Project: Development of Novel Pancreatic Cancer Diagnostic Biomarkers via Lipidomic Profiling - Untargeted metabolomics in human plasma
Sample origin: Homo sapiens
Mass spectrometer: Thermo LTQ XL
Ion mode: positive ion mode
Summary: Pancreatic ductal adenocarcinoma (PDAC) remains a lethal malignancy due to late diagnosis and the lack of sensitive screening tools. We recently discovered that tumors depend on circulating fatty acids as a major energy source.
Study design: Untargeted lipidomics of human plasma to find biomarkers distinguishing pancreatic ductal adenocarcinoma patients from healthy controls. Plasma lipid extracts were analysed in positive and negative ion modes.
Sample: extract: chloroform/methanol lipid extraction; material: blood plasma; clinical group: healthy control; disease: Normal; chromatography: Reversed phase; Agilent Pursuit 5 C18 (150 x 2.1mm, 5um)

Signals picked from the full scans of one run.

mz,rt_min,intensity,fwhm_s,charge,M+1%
145.016,1.41,1.9e6,17,-,-
205.074,1.42,2.2e6,17,-,-
135.101,1.43,7.7e5,5,-,-
229.140,1.47,5.0e6,11,-,-
207.158,1.47,4.5e6,5,-,-
224.184,1.47,1.7e6,5,-,-
359.202,1.50,2.3e6,4,-,-
391.228,1.50,1.8e6,4,-,-
121.122,1.53,3.8e7,43,-,-
103.111,1.53,1.8e7,165,1,7
122.125,1.60,2.8e6,151,-,-
405.244,1.63,1.1e6,4,-,-
373.218,1.63,8.6e5,2,-,-
61.064,1.68,1.2e7,120,-,-
376.257,1.71,3.7e7,9,1,23
398.239,1.71,8.7e6,20,1,23
394.287,1.71,5.2e6,17,-,-
79.075,1.71,4.3e6,92,-,-
393.284,1.73,2.3e7,18,-,-
419.259,1.79,8.1e5,3,-,-
421.315,1.79,6.3e5,7,-,-
62.068,1.90,4.5e5,15,-,-
286.142,1.94,1.4e6,8,-,-
432.236,2.07,5.0e5,6,-,-
121.122,2.11,3.6e7,6,-,-
316.247,2.11,8.6e5,9,-,-
392.253,2.14,1.0e6,7,-,-
414.235,2.14,4.5e5,4,-,-
409.279,2.15,7.1e5,7,-,-
62.068,2.23,4.5e5,26,-,-
199.168,2.25,5.7e5,47,-,-
195.035,2.25,5.1e5,44,-,-
135.101,2.26,1.2e6,146,-,-
244.226,2.42,8.9e5,10,-,-
249.181,2.42,8.4e5,10,-,-
191.178,2.42,6.2e5,8,-,-
121.121,2.43,3.5e7,88,-,-
157.083,2.47,7.1e5,59,-,-
219.194,2.51,8.0e5,6,-,-
241.176,2.51,6.2e5,5,-,-
245.173,2.51,4.9e5,4,-,-
236.221,2.51,4.2e5,3,-,-
274.273,2.70,7.2e5,8,-,-
313.142,2.84,1.1e6,5,-,-
259.189,2.88,1.8e7,8,1,15
281.171,2.88,6.3e6,7,-,-
276.215,2.88,1.7e6,7,-,-
185.116,2.88,1.4e6,8,-,-
288.288,2.88,2.7e6,12,-,-
301.140,2.92,3.5e6,6,-,-
205.084,2.92,2.1e6,7,-,-
149.022,2.92,1.5e6,9,-,-
279.158,2.92,7.0e6,6,1,18
205.074,2.94,8.5e5,17,-,-
145.016,2.94,7.4e5,19,-,-
157.083,2.98,4.5e5,3,-,-
416.294,3.03,5.4e5,3,-,-
200.200,3.04,6.8e5,3,-,-
393.309,3.05,3.7e7,5,1,25
415.291,3.05,2.6e6,6,-,-
157.083,3.16,5.6e5,9,-,-
288.288,3.16,1.7e6,9,-,-
290.283,3.20,5.0e6,8,1,20
273.205,3.20,8.7e5,4,-,-
199.168,3.25,8.1e6,5,1,13
287.220,3.25,6.9e6,6,1,17
304.247,3.25,4.9e6,5,1,17
309.202,3.25,4.8e6,6,1,16
111.116,3.26,1.7e6,5,-,-
269.207,3.31,1.3e6,5,-,-
247.225,3.33,2.1e6,5,-,-
264.252,3.33,1.1e6,5,-,-
145.016,3.33,4.2e5,8,-,-
185.116,3.34,4.0e5,8,-,-
329.257,3.35,8.9e5,4,-,-
157.083,3.35,4.8e5,11,-,-
260.192,3.45,6.3e5,39,-,-
468.306,3.45,2.9e6,5,1,24
490.288,3.45,6.8e5,4,-,-
542.321,3.47,1.9e6,5,1,29
564.304,3.47,5.3e5,2,-,-
518.322,3.49,7.2e5,5,-,-
285.241,3.49,4.9e5,5,-,-
301.215,3.50,4.8e5,2,-,-
185.116,3.50,3.2e5,7,-,-
309.202,3.52,4.2e5,3,-,-
304.247,3.52,3.8e5,2,-,-
316.320,3.53,4.5e5,5,-,-
494.321,3.59,4.4e6,4,1,23
516.304,3.59,9.0e5,5,-,-
195.035,3.59,4.5e5,24,-,-
380.254,3.60,4.4e5,2,-,-
228.231,3.66,1.2e6,4,-,-
568.337,3.71,1.4e6,5,1,31
482.321,3.72,5.8e5,4,-,-
544.337,3.73,3.2e6,5,1,29
275.257,3.73,4.5e5,2,-,-
520.337,3.77,1.5e7,5,1,28
200.200,3.77,1.4e6,5,-,-
542.319,3.78,9.9e5,6,-,-
121.121,3.79,2.6e7,41,-,-
303.230,3.80,8.5e5,4,-,-
478.291,3.81,8.7e5,4,-,-
518.319,3.85,1.5e6,13,-,-
195.035,3.86,3.5e5,9,-,-
570.352,3.86,4.5e5,2,-,-
327.230,3.87,7.2e5,3,-,-
344.257,3.88,1.1e6,3,-,-
281.171,3.88,3.8e5,7,-,-
315.251,3.89,4.4e5,2,-,-
275.257,3.90,6.3e5,3,-,-
316.319,3.90,5.4e5,12,-,-
546.352,3.90,8.4e5,4,-,-
496.337,3.97,3.9e7,6,1,27
519.322,4.00,4.0e5,7,-,-
454.291,4.01,4.8e5,3,-,-
242.246,4.06,6.7e5,3,-,-
522.353,4.06,1.3e7,5,1,28
289.272,4.06,5.7e5,3,-,-
480.306,4.09,5.4e5,2,-,-
544.335,4.10,1.1e6,5,-,-
372.309,4.10,1.3e6,3,-,-
214.252,4.12,1.2e6,6,-,-
480.342,4.14,3.2e6,4,1,22
278.244,4.16,1.1e6,3,-,-
256.262,4.17,9.7e6,4,1,17
365.301,4.18,7.6e5,6,-,-
510.353,4.20,3.4e6,4,1,25
325.308,4.20,2.7e6,14,-,-
343.319,4.20,1.5e6,14,-,-
482.358,4.24,4.4e6,4,1,24
282.278,4.26,7.9e6,4,1,18
269.225,4.26,2.3e6,4,-,-
353.264,4.26,9.7e5,15,-,-
228.231,4.27,1.7e7,4,1,16
303.288,4.28,4.0e6,4,-,-
346.272,4.29,2.8e6,4,-,-
508.374,4.31,1.6e6,5,-,-
331.282,4.31,9.1e5,4,-,-
348.309,4.31,8.1e5,4,-,-
230.247,4.35,2.7e6,8,-,-
283.273,4.35,1.6e6,3,-,-
135.101,4.35,6.7e5,18,-,-
374.324,4.36,9.8e5,2,-,-
546.350,4.38,3.3e6,4,1,26
524.368,4.41,1.6e7,7,1,29
526.375,4.43,7.1e5,6,-,-
482.321,4.43,5.6e5,3,-,-
318.314,4.47,1.2e6,7,-,-
316.319,4.48,8.6e5,9,-,-
300.288,4.50,7.3e5,2,-,-
242.247,4.51,5.2e6,4,1,17
244.189,4.51,9.5e5,3,-,-
270.278,4.52,1.1e7,4,1,19
228.195,4.52,2.5e6,4,-,-
334.309,4.56,1.2e6,4,-,-
260.192,4.56,4.1e5,2,-,-
371.313,4.60,6.0e5,3,-,-
284.293,4.62,1.2e7,4,1,19
306.275,4.62,7.2e6,3,1,20
413.264,4.64,8.3e6,5,1,27
391.282,4.65,2.6e7,5,1,26
149.022,4.65,1.8e6,4,-,-
279.158,4.65,1.2e6,4,-,-
473.315,4.68,2.1e6,3,-,-
310.309,4.68,1.9e7,4,1,21
332.291,4.68,7.2e6,3,-,-
371.314,4.69,4.1e6,4,-,-
381.296,4.69,1.7e6,7,-,-
510.390,4.69,1.3e6,2,-,-
376.340,4.70,1.1e6,3,-,-
312.325,4.72,3.4e6,4,-,-
256.262,4.74,4.7e7,4,1,19
284.293,4.75,6.2e5,3,-,-
336.324,4.81,3.0e6,4,1,23
311.304,4.83,1.1e6,4,-,-
199.168,4.84,3.5e5,8,-,-
388.340,4.85,2.8e5,2,-,-
219.173,4.85,2.6e5,2,-,-
324.325,4.90,1.5e6,3,-,-
325.309,4.90,8.6e5,5,-,-
260.192,4.90,4.6e5,20,-,-
282.277,4.90,4.4e5,10,-,-
195.035,4.90,4.0e5,21,-,-
371.313,4.92,4.0e5,3,-,-
209.051,4.92,3.1e5,7,-,-
135.101,4.94,6.3e5,22,-,-
230.246,4.94,4.9e5,13,-,-
281.171,4.94,4.0e5,15,-,-
419.313,4.94,3.9e5,5,-,-
280.262,4.95,4.2e5,2,-,-
326.340,4.96,4.4e5,4,-,-
270.278,5.00,1.3e7,8,1,18
320.291,5.00,1.2e6,4,-,-
298.308,5.01,1.9e7,4,1,20
312.324,5.05,1.3e6,6,-,-
282.277,5.05,7.6e5,3,-,-
338.340,5.13,3.8e7,6,1,23
360.321,5.13,7.9e6,7,1,23
675.673,5.13,2.0e6,4,1,46
457.339,5.13,1.8e6,7,-,-
435.357,5.14,1.6e7,6,1,27
323.233,5.14,1.4e6,5,-,-
98.983,5.14,8.9e5,2,-,-
424.340,5.18,1.3e6,14,-,-
340.355,5.21,4.5e6,4,1,23
362.337,5.22,8.8e5,2,-,-
284.293,5.24,3.7e7,7,1,20
122.125,5.25,8.9e5,54,-,-
445.365,5.25,6.8e5,3,-,-
391.282,5.25,3.2e5,21,-,-
368.387,5.29,6.3e5,4,-,-
298.309,5.32,2.6e6,5,1,20
354.371,5.33,3.6e5,2,-,-
260.192,5.34,4.5e5,32,-,-
135.101,5.35,5.9e5,50,-,-
195.035,5.35,3.9e5,50,-,-
157.083,5.35,2.6e5,26,-,-
104.114,5.36,3.7e5,52,-,-
199.168,5.37,1.9e5,9,-,-
308.293,5.51,1.2e6,4,-,-
298.309,5.51,1.0e6,4,-,-
372.291,5.51,5.8e5,11,-,-
209.051,5.51,5.8e5,32,-,-
281.171,5.51,5.7e5,32,-,-
244.262,5.51,3.2e5,13,-,-
276.215,5.51,3.0e5,12,-,-
149.116,5.51,2.6e5,10,-,-
312.324,5.56,9.4e5,4,-,-
469.363,5.56,4.2e5,4,-,-
429.370,5.57,4.4e6,4,1,33
396.418,5.60,1.2e6,6,1,27
340.355,5.62,1.9e6,4,1,21
366.371,5.65,1.6e6,4,1,25
326.340,5.65,4.9e5,3,-,-
675.540,5.69,1.6e6,5,1,40
322.309,5.75,2.3e5,4,-,-
701.556,5.80,1.4e6,7,1,45
312.325,5.81,3.5e5,6,-,-
396.418,5.83,4.4e5,5,-,-
442.351,5.90,5.7e5,5,-,-
410.433,5.90,1.8e5,2,-,-
429.370,5.92,3.3e5,4,-,-
199.168,5.92,1.7e5,23,-,-
185.104,5.92,1.6e5,5,-,-
276.215,5.92,1.3e5,6,-,-
730.534,5.95,3.2e5,5,-,-
689.556,5.99,5.7e5,6,1,47
756.550,6.03,2.9e5,4,1,60
780.550,6.11,7.9e5,6,1,46
424.449,6.17,3.8e5,5,1,25
242.283,6.17,9.8e4,6,-,-
281.171,6.17,9.5e4,4,-,-
782.566,6.18,2.9e5,6,1,46
663.450,6.23,5.2e5,6,1,49
400.340,6.23,1.7e5,7,-,-
703.571,6.25,2.5e6,5,1,44
115.233,6.28,8.9e4,3,-,-
806.565,6.34,5.3e5,6,1,52
62.067,6.36,5.2e4,10,-,-
195.035,6.38,7.3e4,10,-,-
732.549,6.39,1.4e5,5,1,43
729.587,6.39,1.2e5,4,-,-
782.566,6.45,9.4e5,6,1,45
145.832,6.50,6.1e4,8,-,-
808.581,6.51,9.1e4,7,-,-
758.566,6.57,1.2e6,9,1,47
115.230,6.60,5.9e4,4,-,-
185.116,6.60,4.8e4,4,-,-
242.283,6.68,4.4e5,8,-,-
209.051,6.68,2.0e5,12,-,-
185.092,6.68,1.1e5,7,-,-
195.035,6.69,1.6e5,11,-,-
379.352,6.71,1.1e6,7,1,21
429.370,6.72,4.1e5,6,1,28
808.581,6.72,2.3e5,6,1,49
784.581,6.84,1.5e6,6,1,49
452.480,6.84,4.4e5,9,-,-
792.586,6.84,2.7e5,4,-,-
818.602,6.84,1.9e5,2,-,-
810.596,6.86,3.8e5,6,-,-
369.349,6.88,2.4e6,5,1,30
742.570,6.88,1.3e6,5,1,45
768.587,6.92,1.9e6,4,1,50
772.581,6.92,4.5e5,5,1,45
426.355,6.92,7.1e5,8,-,-
794.602,6.94,4.7e5,4,-,-
258.278,6.96,1.1e6,13,-,-
209.050,6.96,2.1e5,6,-,-
195.035,6.96,1.6e5,4,-,-
731.603,7.00,3.3e5,6,1,38
834.597,7.01,1.6e5,6,1,53
734.567,7.01,1.5e5,4,-,-
760.582,7.08,1.1e6,8,1,44
810.596,7.20,4.6e5,7,1,49
143.045,7.23,8.5e4,6,-,-
185.092,7.24,1.3e5,12,-,-
786.596,7.31,8.9e5,10,1,46
185.092,7.46,2.6e5,14,-,-
143.045,7.46,1.7e5,11,-,-
258.278,7.49,1.4e6,10,1,16
281.171,7.49,3.7e5,8,-,-
199.168,7.49,1.0e5,10,-,-
83.046,7.50,1.8e5,15,-,-
812.614,7.60,3.6e5,10,1,51
480.511,7.69,9.5e5,6,1,33
746.602,7.69,1.7e5,6,-,-
157.083,7.70,1.9e5,17,-,-
636.553,7.72,2.6e5,5,-,-
104.114,7.72,2.3e5,71,-,-
185.104,7.74,1.3e5,9,-,-
199.168,7.76,1.3e5,12,-,-
796.617,7.77,1.9e5,5,-,-
149.116,7.80,1.5e5,15,-,-
759.633,7.89,3.6e5,7,1,52
785.649,7.90,1.4e5,4,-,-
421.399,7.90,1.3e5,5,-,-
185.092,7.93,4.2e5,6,-,-
143.045,7.93,3.2e5,5,-,-
115.014,7.93,1.6e5,3,-,-
100.998,7.93,1.2e5,3,-,-
788.612,7.99,3.6e5,8,1,49
83.046,8.02,1.4e5,16,-,-
785.650,8.10,1.7e5,11,-,-
811.665,8.12,3.9e5,11,1,52
276.215,8.29,2.2e5,26,-,-
199.168,8.29,1.7e5,14,-,-
313.272,8.30,1.7e5,7,-,-
612.553,8.33,3.0e5,6,-,-
258.278,8.33,8.9e5,43,-,-
149.116,8.33,1.8e5,30,-,-
143.045,8.36,2.1e5,8,-,-
185.098,8.38,3.1e5,5,-,-
638.568,8.41,2.5e5,13,-,-
773.649,8.43,2.6e5,9,-,-
185.109,8.47,1.7e5,6,-,-
195.035,8.49,3.3e5,52,-,-
199.168,8.51,1.5e5,3,-,-
647.455,8.55,4.0e5,8,-,-
185.104,8.55,1.9e5,4,-,-
259.189,8.56,2.4e6,46,1,15
135.101,8.56,4.7e5,52,-,-
391.282,8.56,2.7e5,41,-,-
799.665,8.60,3.8e5,10,-,-
185.092,8.62,5.3e5,17,-,-
143.045,8.62,4.1e5,16,-,-
115.014,8.62,2.2e5,3,-,-
508.542,8.71,1.6e6,11,1,33
281.171,8.71,9.0e5,18,-,-
369.349,8.72,5.4e5,39,-,-
157.082,8.78,4.1e5,20,-,-
272.293,8.79,3.9e5,27,-,-
466.495,8.79,3.5e5,7,-,-
185.097,8.83,2.9e5,3,-,-
276.215,8.83,1.9e5,8,-,-
104.114,8.88,2.0e5,15,-,-
149.116,8.88,1.8e5,6,-,-
813.681,8.96,4.2e5,15,1,52
787.664,8.97,3.1e5,12,1,54
157.065,9.06,1.8e5,3,-,-
115.014,9.08,2.3e5,18,-,-
185.092,9.09,6.2e5,20,-,-
100.998,9.10,1.7e5,11,-,-
104.114,9.17,1.7e5,9,-,-
463.445,9.30,4.9e5,10,-,-
272.293,9.39,1.6e5,16,-,-
199.168,9.43,1.5e5,10,-,-
391.282,9.48,2.7e5,20,-,-
149.116,9.48,1.8e5,29,-,-
276.216,9.51,2.0e5,21,-,-
279.158,9.51,1.6e5,6,-,-
185.116,9.51,1.5e5,5,-,-
801.681,9.62,3.2e5,11,-,-
157.061,9.66,3.2e5,11,-,-
100.998,9.66,2.9e5,11,-,-
171.098,9.80,2.6e5,56,-,-
391.282,9.86,2.1e5,10,-,-
157.082,9.96,5.5e5,55,-,-
536.574,10.00,6.5e5,12,1,37
270.314,10.05,3.0e6,24,1,20
171.098,10.17,2.2e5,5,-,-
494.528,10.18,3.4e5,6,-,-
286.309,10.23,6.1e6,20,1,20
157.061,10.26,2.5e5,9,-,-
815.697,10.40,3.0e5,10,-,-
650.642,10.70,3.0e5,9,-,-
672.624,10.71,2.9e5,9,-,-
260.192,10.94,2.6e5,54,-,-
369.350,11.38,4.1e5,16,-,-
171.098,11.69,2.5e5,93,-,-
171.098,11.80,2.5e5,8,-,-
522.558,11.95,4.2e5,10,-,-
544.540,11.95,2.8e5,7,-,-
258.278,12.02,8.4e5,104,-,-
171.098,12.13,2.2e5,6,-,-
90.976,12.19,2.9e5,54,-,-
367.334,12.58,1.6e6,17,1,29
369.349,12.58,6.4e5,34,-,-
687.566,12.61,3.5e5,13,-,-
195.035,12.73,2.6e5,38,-,-
